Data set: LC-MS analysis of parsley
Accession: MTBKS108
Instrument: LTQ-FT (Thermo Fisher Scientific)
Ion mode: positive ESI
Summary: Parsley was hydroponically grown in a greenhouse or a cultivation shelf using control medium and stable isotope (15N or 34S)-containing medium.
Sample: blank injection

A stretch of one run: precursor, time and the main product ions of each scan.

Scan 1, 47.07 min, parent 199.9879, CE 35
158.9029=100

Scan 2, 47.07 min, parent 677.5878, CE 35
311.2900=35
331.2878=42
579.1048=100
630.1801=68
653.3327=25
659.1889=32

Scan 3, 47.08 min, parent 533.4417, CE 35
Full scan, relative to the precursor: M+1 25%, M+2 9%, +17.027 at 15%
283.2919=35
489.9539=60
492.8651=74
496.7086=43
504.6134=32
514.5992=21
515.3557=100
523.7662=30

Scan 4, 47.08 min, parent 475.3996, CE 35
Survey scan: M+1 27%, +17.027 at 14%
312.7267=71
341.1329=20
359.2700=34
439.4197=100
447.1692=85
458.0518=43
466.8548=71

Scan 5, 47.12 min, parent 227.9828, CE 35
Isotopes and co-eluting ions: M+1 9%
186.9153=100
209.2217=7
210.1760=4

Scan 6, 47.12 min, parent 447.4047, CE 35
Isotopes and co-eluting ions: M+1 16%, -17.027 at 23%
161.1125=8
174.9960=7
228.0450=9
255.0094=42
312.9528=54
371.0040=16
401.1097=12
405.0592=10
411.3618=26
429.2810=100
431.2006=14
435.4344=17
441.2560=5

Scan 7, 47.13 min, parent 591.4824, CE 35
265.0503=6
309.3661=100
327.2729=6
341.2534=7
407.4006=4
463.3625=6
505.4445=8
545.1879=6
548.5713=7
573.9340=5
581.8835=4

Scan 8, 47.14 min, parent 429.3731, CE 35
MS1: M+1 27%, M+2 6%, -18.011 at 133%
148.9642=8
176.9604=12
203.2356=8
215.0932=9
235.2363=28
275.0461=8
313.3131=7
365.1818=8
365.8235=16
369.2346=16
385.2304=8
410.9954=100
411.6566=65
413.2267=9

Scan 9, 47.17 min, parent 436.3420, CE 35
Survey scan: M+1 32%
315.1734=4
390.1098=8
391.0851=100
417.6970=21

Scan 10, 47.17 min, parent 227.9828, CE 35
186.9403=100
208.9967=5

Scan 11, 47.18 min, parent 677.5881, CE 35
310.8700=100
514.0392=42
524.9908=49
589.4047=35
632.1140=71
638.5272=52

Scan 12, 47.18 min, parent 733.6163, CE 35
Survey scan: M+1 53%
309.3767=24
369.7516=30
387.0291=35
663.9405=17
687.5163=28
715.3205=60
717.1268=100
726.6979=55
